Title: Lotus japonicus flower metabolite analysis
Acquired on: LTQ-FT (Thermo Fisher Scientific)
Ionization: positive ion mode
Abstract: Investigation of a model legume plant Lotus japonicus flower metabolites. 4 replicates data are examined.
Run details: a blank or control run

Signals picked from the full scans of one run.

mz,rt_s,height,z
460.311,1340,1.0e4,-
250.209,1340,6.7e3,-
349.183,1340,5.0e3,-
224.186,1341,1.6e4,-
207.159,1341,1.0e4,-
327.201,1341,7.8e3,-
256.175,1342,2.5e4,-
240.181,1342,2.3e4,-
250.209,1344,6.5e3,-
532.296,1345,1.5e4,-
252.217,1346,3.3e4,-
504.265,1346,2.8e4,1
285.210,1346,1.2e4,-
295.267,1347,2.5e4,-
564.359,1348,5.9e4,1
592.390,1348,1.5e4,-
306.266,1348,2.8e4,-
249.206,1348,4.3e4,-
327.201,1348,6.2e3,-
217.105,1348,4.3e3,-
564.347,1349,4.1e3,-
301.204,1351,3.6e4,-
271.188,1351,2.5e4,-
300.198,1351,5.1e3,-
256.175,1352,2.6e4,-
217.105,1352,4.6e3,-
373.263,1355,3.9e3,-
249.206,1356,4.0e4,-
272.191,1356,5.2e3,-
305.159,1357,5.4e4,-
267.236,1360,1.8e4,-
349.183,1360,6.0e3,-
327.201,1361,5.6e3,-
252.217,1362,2.7e4,-
207.159,1362,9.4e3,-
207.159,1364,9.1e3,-
373.261,1364,2.2e4,-
564.358,1364,7.3e3,-
253.220,1364,5.7e3,-
224.186,1365,1.8e4,-
328.228,1365,4.5e3,-
250.208,1366,4.2e4,-
284.207,1366,7.2e4,-
476.306,1367,1.6e4,-
327.201,1367,8.3e3,-
249.206,1368,4.6e4,-
349.183,1368,5.6e3,-
272.191,1372,5.7e3,-
252.217,1375,3.2e4,-
608.385,1375,1.7e4,-
217.105,1375,6.2e3,-
300.198,1375,4.3e3,-
460.311,1375,3.9e3,-
240.181,1376,2.4e4,-
224.186,1376,1.5e4,-
267.236,1377,1.7e4,-
261.131,1377,1.4e4,-
576.322,1378,1.1e4,-
372.259,1378,5.3e4,1
345.231,1378,2.9e4,-
548.291,1379,2.5e4,-
389.257,1379,5.5e3,-
349.183,1379,4.7e3,-
253.219,1379,2.5e4,-
224.186,1379,1.7e4,-
252.217,1380,3.3e4,-
305.157,1381,1.2e4,-
252.217,1383,3.3e4,-
240.181,1383,2.6e4,-
327.199,1384,2.2e4,-
476.305,1384,1.0e4,-
294.260,1384,1.0e4,-
239.149,1384,8.6e3,-
217.104,1384,5.3e3,-
256.175,1386,2.3e4,-
373.262,1386,3.3e3,-
249.206,1387,4.6e4,1
224.186,1387,1.5e4,-
207.159,1387,9.7e3,-
294.260,1389,1.1e4,-
217.105,1389,4.0e3,-
300.202,1392,5.4e4,-
252.217,1392,3.1e4,-
261.131,1393,1.2e4,-
345.228,1393,3.7e4,-
327.203,1394,2.3e4,-
295.267,1395,4.9e4,-
329.234,1398,2.4e4,-
249.206,1399,5.2e4,-
252.217,1399,2.9e4,-
240.181,1399,2.6e4,-
267.236,1399,1.5e4,-
295.267,1400,4.8e4,-
389.257,1400,6.2e3,-
294.260,1401,1.2e4,-
301.204,1402,4.6e4,-
349.183,1402,5.5e3,-
283.175,1404,1.1e4,-
261.131,1405,1.2e4,-
252.217,1406,3.1e4,-
